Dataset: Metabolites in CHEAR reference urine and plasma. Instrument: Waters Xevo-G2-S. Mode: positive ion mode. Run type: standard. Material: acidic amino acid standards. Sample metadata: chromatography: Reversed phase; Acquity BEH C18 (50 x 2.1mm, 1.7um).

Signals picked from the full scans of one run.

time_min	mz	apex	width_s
3.02	631.045	2.6e2	5
3.02	135.994	1.7e2	6
3.04	372.064	8.5e2	14
3.04	104.107	6.1e2	18
3.04	297.039	4.9e2	7
3.04	413.104	4.3e2	5
3.04	754.152	2.4e2	8
3.04	814.119	2.2e2	13
3.04	250.056	2.1e2	6
3.06	525.110	9.9e2	11
3.06	547.077	6.3e2	5
3.06	604.077	4.1e2	26
3.06	493.979	2.5e2	8
3.06	130.067	1.9e2	13
3.08	501.093	1.1e3	6
3.08	582.095	8.4e2	9
3.08	195.550	4.0e2	8
3.08	236.942	3.8e2	18
3.08	351.002	3.6e2	11
3.08	200.119	2.7e2	7
3.08	278.521	1.9e2	5
3.09	178.125	8.0e2	19
3.09	547.092	7.3e2	39
3.09	372.052	5.0e2	17
3.09	255.939	4.2e2	11
3.09	472.114	3.9e2	9
3.09	353.994	3.8e2	14
3.09	236.563	3.5e2	12
3.09	399.035	3.0e2	7
3.09	547.117	2.8e2	7
3.11	194.116	8.8e2	11
3.11	184.146	7.3e2	6
3.11	501.135	6.0e2	9
3.11	157.084	5.3e2	33
3.11	239.062	5.1e2	24
3.11	288.918	3.9e2	10
3.11	858.063	3.7e2	13
3.11	238.058	3.3e2	6
3.11	526.105	3.3e2	6
3.13	90.525	1.1e3	5
3.13	502.126	4.5e2	6
3.13	272.049	2.9e2	11
3.15	569.082	1.0e3	13
3.15	172.110	6.9e2	6
3.15	194.517	5.0e2	8
3.15	582.076	3.8e2	8
3.15	547.064	2.5e2	8
3.16	292.017	6.2e2	11
3.16	503.115	4.7e2	7
3.16	194.528	3.6e2	11
3.16	523.075	3.0e2	27
3.16	388.036	2.9e2	13
3.16	200.117	2.9e2	7
3.16	171.150	2.3e2	9
3.18	501.146	6.3e2	36
3.18	172.118	4.1e2	12
3.20	259.019	8.0e2	16
3.20	143.996	6.5e2	24
3.20	210.107	3.6e2	6
3.20	275.001	3.5e2	14
3.20	111.019	3.4e2	6
3.20	297.047	3.0e2	7
3.20	184.989	2.9e2	13
3.20	776.169	2.8e2	18
3.20	102.043	2.6e2	10
3.20	141.984	1.8e2	6
3.22	270.018	8.9e2	12
3.22	160.091	6.0e2	9
3.22	139.987	5.7e2	11
3.22	141.961	5.6e2	23
3.22	178.114	5.3e2	9
3.22	297.029	4.3e2	7
3.22	541.080	3.5e2	6
3.22	388.047	3.1e2	6
3.22	874.038	2.2e2	9
3.22	179.029	1.5e2	8
3.23	327.976	8.2e2	10
3.23	271.034	7.4e2	11
3.23	276.045	5.8e2	23
3.23	90.529	4.9e2	12
3.23	399.015	3.6e2	8
3.23	570.068	2.1e2	7
3.25	221.026	5.2e2	8
3.27	178.122	8.5e2	10
3.27	238.052	7.7e2	8
3.27	311.991	5.8e2	8
3.27	81.521	3.2e2	13
3.28	239.041	3.0e2	12
3.28	155.075	2.5e2	7
3.28	337.120	2.3e2	7
3.28	252.022	2.2e2	13
3.28	229.162	2.0e2	9
3.30	525.086	6.3e2	8
3.30	236.035	3.9e2	12
3.30	174.951	2.7e2	10
3.32	501.087	8.0e2	6
3.32	501.133	7.6e2	10
3.32	194.522	4.0e2	12
3.32	525.126	3.9e2	9
3.32	266.935	2.6e2	8
3.32	603.017	1.6e2	9
3.33	118.091	8.2e2	15
3.33	160.085	6.8e2	13
3.33	273.045	5.6e2	20
3.33	327.965	5.1e2	10
3.33	503.116	5.0e2	12
3.33	194.107	4.2e2	12
3.33	172.105	3.8e2	9
3.33	280.092	3.7e2	9
3.33	585.021	3.6e2	21
3.33	279.115	3.1e2	21
3.35	601.020	3.9e2	12
3.35	390.072	3.5e2	12
3.35	175.027	3.0e2	6
3.37	112.075	4.9e2	5
3.37	238.039	4.1e2	10
3.37	275.034	3.8e2	7
3.37	776.134	2.5e2	5
3.37	184.036	2.3e2	9
3.38	175.037	4.1e2	5
3.38	159.969	3.5e2	8
3.40	372.066	7.3e2	35
3.40	337.100	7.1e2	20
3.40	110.022	5.1e2	6
3.40	272.042	4.5e2	21
3.40	311.985	3.7e2	8
3.40	236.934	3.5e2	8
3.40	236.076	3.2e2	9
3.40	350.967	2.2e2	6
3.42	178.125	9.6e2	5
3.42	238.045	4.8e2	10
3.42	239.052	4.1e2	8
3.42	194.528	2.6e2	6
3.44	90.527	1.0e3	7
3.44	104.110	6.7e2	12
3.44	157.087	6.4e2	21
3.44	312.017	5.6e2	7
3.44	81.521	4.2e2	6
3.44	365.132	3.6e2	14
3.44	604.079	2.6e2	8
3.46	158.969	8.3e2	7
3.46	141.958	5.9e2	22
3.46	523.095	5.2e2	10
3.46	172.122	5.1e2	8
3.46	327.990	3.1e2	7
3.46	146.060	3.0e2	13
3.46	301.074	2.2e2	7
3.47	239.063	6.8e2	17
3.47	413.095	5.7e2	4
3.47	195.546	5.0e2	6
3.47	273.036	3.8e2	17
3.47	111.020	3.2e2	20
3.47	236.082	2.8e2	10
3.47	601.039	2.3e2	5
3.47	194.519	2.0e2	7
3.49	160.089	8.4e2	14
3.49	585.069	5.1e2	10
3.49	288.925	4.7e2	7
3.49	364.007	4.3e2	26
3.49	184.034	4.1e2	17
3.49	130.069	3.6e2	11
3.49	110.015	2.2e2	9
3.51	271.041	8.6e2	16
3.51	229.152	8.0e2	10
3.51	175.031	5.6e2	14
3.51	288.919	3.9e2	10
3.51	569.042	2.9e2	23
3.52	569.075	8.7e2	20
3.52	186.949	7.7e2	16
3.52	151.125	7.4e2	5
3.52	280.096	5.3e2	26
3.52	122.547	5.2e2	38
3.52	337.120	3.1e2	6
3.52	353.991	2.6e2	19
3.52	379.987	1.9e2	16
3.54	143.991	6.6e2	7
3.54	523.085	3.9e2	10
3.54	502.095	3.7e2	10
3.54	160.079	2.5e2	13
3.56	239.044	4.1e2	10
3.56	278.888	2.2e2	10
3.58	275.065	8.8e2	7
3.58	236.935	5.2e2	5
3.58	350.968	5.0e2	11
3.58	141.987	3.8e2	6
3.58	291.012	3.7e2	9
3.58	493.972	2.6e2	11
3.58	570.080	2.6e2	18
3.59	276.047	8.5e2	24
3.59	172.953	6.6e2	10
3.59	139.984	5.9e2	11
3.59	272.024	5.2e2	10
3.59	140.069	3.3e2	12
3.59	168.015	3.1e2	20
3.59	179.020	2.7e2	12
3.59	195.525	1.9e2	7
3.61	279.082	1.0e3	8
3.61	239.066	4.9e2	6
3.61	186.543	4.8e2	18
3.61	413.106	3.9e2	9
3.61	255.938	3.5e2	9
3.61	390.078	2.6e2	13
3.61	570.063	2.1e2	12
3.63	229.148	1.1e3	6
3.63	292.020	6.7e2	23
3.63	272.041	4.3e2	12
3.63	139.993	4.0e2	8
3.63	130.963	3.0e2	8
3.63	585.017	2.8e2	11
3.64	478.104	8.4e2	6
3.64	355.076	3.5e2	5
3.64	270.054	3.5e2	6
3.64	138.995	1.8e2	10
3.66	350.987	5.2e2	7
3.66	478.082	5.2e2	5
3.66	239.056	4.2e2	8
3.66	364.019	4.0e2	20
3.66	236.930	4.0e2	6
3.66	858.050	2.3e2	9
3.68	195.539	6.4e2	7
3.68	171.106	3.7e2	12
3.68	585.033	2.6e2	6
3.69	368.098	9.0e2	4
3.69	155.074	5.2e2	6
3.69	236.070	4.2e2	7
3.69	170.096	3.1e2	6
3.69	139.019	2.9e2	16
3.69	525.080	2.5e2	7
3.71	158.955	1.1e3	8
3.71	389.094	8.9e2	5
3.71	251.061	7.8e2	8
3.71	365.117	5.4e2	3
3.71	110.020	5.1e2	16
3.71	128.065	4.4e2	4
3.71	184.983	3.9e2	19
3.71	390.072	2.8e2	10
3.73	194.119	9.7e2	22
3.73	858.088	4.1e2	6
3.73	123.047	3.4e2	8
3.73	450.059	2.7e2	5
3.73	115.056	2.2e2	5
3.73	143.059	2.1e2	8
3.75	501.090	8.7e2	20
3.75	90.527	8.6e2	10
3.75	122.544	6.5e2	9
3.75	122.552	4.0e2	14
3.75	585.023	2.6e2	6
3.75	600.993	2.1e2	10
3.77	525.263	8.4e2	5
3.77	525.094	4.5e2	16
3.77	104.112	2.9e2	10
3.77	379.982	1.8e2	8
3.78	291.023	8.2e2	9
3.78	525.108	6.9e2	12
3.78	624.126	4.9e2	5
3.78	397.042	4.7e2	11
3.78	251.070	4.5e2	16
3.78	288.924	3.5e2	10
3.78	397.078	2.7e2	7
3.80	186.959	9.1e2	20
3.80	397.053	8.6e2	9
3.80	501.134	6.0e2	17
3.80	112.017	2.9e2	7
3.80	610.097	2.8e2	5
3.82	229.128	1.0e3	9
3.82	251.059	6.8e2	9
3.82	375.053	6.3e2	6
3.82	171.991	2.5e2	9
3.82	184.988	2.1e2	9
3.83	143.993	7.7e2	8
3.83	158.971	7.0e2	8
3.83	172.116	6.3e2	9
3.83	501.081	5.7e2	7
3.83	221.020	5.2e2	11
3.83	297.028	4.9e2	13
3.83	272.017	4.0e2	13
3.83	194.527	3.2e2	5
3.83	547.070	3.1e2	17
3.83	377.064	3.0e2	10
3.83	252.211	2.9e2	5
3.85	288.920	5.6e2	12
3.85	290.049	5.1e2	9
3.85	327.965	4.2e2	12
3.85	174.952	4.1e2	11
3.85	273.032	3.3e2	4
3.85	175.033	3.0e2	12
3.85	251.048	2.9e2	10
3.85	523.097	2.6e2	7
3.85	130.064	2.6e2	13
3.85	278.889	2.4e2	19
3.85	179.012	2.1e2	7
3.87	279.083	1.0e3	10
3.87	110.024	6.5e2	9
3.87	184.040	3.5e2	11
3.88	585.050	6.4e2	49
3.88	111.019	5.5e2	14
3.88	238.048	5.2e2	11
3.88	525.090	4.1e2	8
3.88	525.128	3.8e2	7
3.88	239.076	2.8e2	10
3.90	118.092	5.9e2	8
3.90	172.960	4.6e2	14
3.90	140.068	4.0e2	7
3.90	582.101	3.9e2	7
3.90	425.990	2.8e2	17
3.92	160.085	7.5e2	26
3.92	186.541	6.0e2	6
3.92	195.544	3.6e2	14
3.92	273.183	2.7e2	7
3.92	432.012	2.4e2	8
3.92	431.996	2.2e2	8
3.92	858.070	1.9e2	8
3.92	523.112	1.9e2	10
3.94	194.118	9.2e2	13
3.94	272.024	8.1e2	9
3.94	525.115	7.3e2	4
3.94	372.069	6.3e2	10
3.94	413.099	5.2e2	11
3.94	111.023	5.1e2	12
3.94	220.935	4.4e2	27
3.94	503.124	4.1e2	13
3.94	130.966	3.1e2	7
3.94	239.041	2.5e2	8
3.94	143.065	1.9e2	7
3.95	311.997	1.1e3	7
3.95	501.090	6.7e2	11
3.95	292.015	5.0e2	16
3.95	110.018	4.8e2	13
3.95	292.029	4.1e2	8
3.95	399.032	3.7e2	10
3.95	842.114	2.8e2	12
3.95	176.973	2.4e2	8
3.97	102.040	1.1e3	9
3.97	312.012	8.8e2	7
3.97	143.999	7.6e2	51
3.97	585.038	7.5e2	14
3.97	157.087	6.4e2	12
3.97	350.990	4.3e2	9
3.97	282.907	4.0e2	8
3.97	271.040	3.9e2	10
3.97	159.966	3.7e2	10
3.97	172.948	3.2e2	10
3.97	194.131	2.1e2	5
3.99	104.107	5.8e2	43
3.99	171.993	3.8e2	7
4.00	296.044	1.1e3	8
4.00	327.981	6.3e2	40
4.00	90.524	4.6e2	12
4.00	601.025	3.1e2	14
4.00	280.087	2.0e2	6
4.02	154.066	1.1e3	20
4.02	168.081	8.9e2	22
4.02	292.021	8.5e2	16
4.02	259.019	8.2e2	12
4.02	172.121	6.0e2	6
4.02	297.040	4.3e2	13
4.02	858.094	3.8e2	12
4.02	239.056	2.8e2	8
4.02	390.078	2.4e2	11
4.04	115.057	9.1e2	5
4.04	172.115	8.5e2	6
4.04	523.118	7.4e2	6
4.04	376.080	7.3e2	6
4.04	140.067	7.2e2	6
4.04	128.061	6.6e2	6
4.04	254.090	6.6e2	10
4.04	170.094	5.5e2	7
4.04	874.025	1.8e2	9
4.06	172.104	1.1e3	7
4.06	275.060	1.0e3	6
4.06	186.955	9.7e2	14
4.06	90.527	6.7e2	22
4.06	130.068	5.8e2	5
4.06	255.940	3.8e2	14
4.06	184.986	3.3e2	7
4.06	600.996	3.3e2	7
4.06	97.991	2.7e2	14
4.06	141.981	2.6e2	11
4.08	288.918	5.4e2	5
4.08	547.086	4.9e2	14
4.08	182.974	4.9e2	5
4.08	221.014	2.7e2	7
4.09	178.119	7.2e2	9
4.09	158.970	5.4e2	6
4.09	81.521	5.0e2	16
4.09	236.936	3.6e2	16
4.09	350.978	3.6e2	9
4.11	275.043	8.4e2	10
4.13	160.080	3.2e2	26
4.14	501.094	5.6e2	7
4.14	115.052	5.4e2	14
4.14	291.020	4.3e2	11
4.14	754.182	2.4e2	6
4.14	586.042	1.9e2	9
4.16	360.061	9.0e2	7
4.16	155.073	6.2e2	21
4.16	228.531	5.9e2	5
4.16	104.110	5.9e2	16
4.16	381.038	5.6e2	8
4.16	194.108	4.5e2	8
